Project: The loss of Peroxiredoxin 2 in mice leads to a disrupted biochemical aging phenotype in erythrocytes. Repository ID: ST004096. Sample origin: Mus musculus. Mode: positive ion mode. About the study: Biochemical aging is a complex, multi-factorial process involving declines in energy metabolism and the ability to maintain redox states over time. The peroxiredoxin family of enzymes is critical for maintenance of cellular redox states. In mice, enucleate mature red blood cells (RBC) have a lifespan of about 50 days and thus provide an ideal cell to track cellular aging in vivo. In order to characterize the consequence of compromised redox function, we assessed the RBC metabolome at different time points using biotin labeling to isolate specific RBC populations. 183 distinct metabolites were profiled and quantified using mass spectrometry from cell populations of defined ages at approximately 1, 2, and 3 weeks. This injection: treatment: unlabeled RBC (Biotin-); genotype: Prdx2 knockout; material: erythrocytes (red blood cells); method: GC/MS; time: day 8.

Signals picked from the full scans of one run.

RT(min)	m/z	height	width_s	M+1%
3.03	186.0	2.3e7	2	-
3.03	235.8	6.2e5	3	-
3.04	175.2	3.8e6	2	-
3.05	240.9	5.6e6	2	-
3.05	254.1	4.5e5	2	-
3.05	191.9	3.4e8	2	-
3.06	188.2	2.1e8	1	-
3.06	184.3	3.5e6	1	-
3.07	221.1	4.9e7	1	22
3.07	205.1	3.2e6	1	-
3.07	219.2	2.0e6	1	-
3.07	219.8	1.5e6	2	-
3.07	206.1	9.7e5	1	-
3.07	220.0	2.6e6	2	-
3.07	207.1	1.1e6	2	-
3.07	95.1	9.6e5	1	-
3.13	130.1	2.7e6	1	-
3.13	144.1	1.2e6	1	-
3.16	151.1	1.2e6	1	-
3.16	244.2	6.4e5	1	16
3.17	58.1	2.1e6	1	-
3.19	152.0	3.7e5	2	-
3.20	147.1	7.3e6	1	15
3.20	153.0	4.0e6	1	15
3.20	155.0	1.7e6	1	12
3.20	66.0	9.9e5	1	-
3.20	146.1	6.2e5	2	-
3.20	181.1	5.3e5	1	17
3.20	52.1	4.1e5	1	-
3.20	93.0	3.9e5	1	-
3.20	145.6	3.8e5	3	-
3.20	89.1	7.6e5	1	9
3.21	116.1	7.0e5	1	-
3.30	150.9	4.7e5	1	19
3.31	56.1	1.2e6	1	-
3.31	69.1	8.4e5	1	-
3.31	144.0	5.5e5	2	-
3.31	68.6	3.5e5	1	-
3.32	204.2	3.8e5	1	-
3.32	89.1	1.1e6	2	9
3.32	59.1	3.6e5	3	-
3.36	143.1	3.9e5	1	-
3.38	147.1	1.0e7	1	14
3.38	66.0	1.0e6	1	11
3.38	203.2	8.4e5	1	24
3.38	145.8	7.2e5	1	-
3.38	114.1	4.7e5	1	-
3.38	131.1	4.5e5	2	-
3.39	170.1	5.4e5	1	15
3.39	120.1	4.9e5	1	10
3.40	58.1	1.0e7	1	-
3.40	101.1	6.9e6	1	-
3.40	56.1	8.1e5	2	-
3.40	57.1	5.5e5	2	-
3.41	86.1	3.1e6	1	6
3.41	72.1	2.7e6	2	-
3.42	117.0	3.4e5	2	-
3.42	73.0	2.8e7	1	11
3.42	70.0	2.5e7	1	6
3.42	144.1	1.2e7	1	12
3.42	159.1	7.2e6	1	14
3.42	116.1	4.6e6	1	14
3.42	102.1	4.5e6	2	15
3.42	158.2	2.7e6	1	-
3.42	59.1	2.2e6	1	-
3.42	68.1	1.1e6	1	-
3.42	100.1	1.1e6	2	-
3.42	143.1	1.1e6	1	-
3.42	142.3	6.7e5	1	-
3.42	55.1	6.6e5	1	-
3.42	61.1	6.0e5	2	-
3.42	115.1	5.6e5	2	-
3.42	131.1	5.2e5	2	-
3.42	60.1	4.9e5	1	-
3.42	157.2	4.2e5	1	-
3.42	64.6	4.0e5	2	-
3.42	54.1	3.6e5	2	-
3.42	64.1	3.6e5	2	-
3.43	69.1	3.0e6	2	-
3.45	146.7	5.1e5	1	-
3.46	158.2	6.8e5	1	-
3.46	130.1	3.8e6	1	14
3.46	129.2	5.3e5	1	-
3.51	171.6	3.7e5	1	-
3.51	174.1	2.2e7	1	16
3.51	73.0	1.7e7	1	7
3.51	100.0	1.7e7	1	10
3.51	59.1	5.7e6	1	8
3.51	86.1	3.2e6	1	10
3.51	130.1	2.0e6	1	-
3.51	172.9	1.1e6	1	-
3.51	99.1	1.1e6	1	-
3.51	117.1	9.0e5	1	-
3.51	189.2	8.3e5	1	-
3.51	131.1	7.6e5	1	-
3.51	172.1	7.3e5	1	-
3.51	114.1	5.9e5	2	-
3.51	58.1	5.6e5	1	-
3.51	116.1	5.0e5	1	-
3.51	85.1	4.6e5	2	-
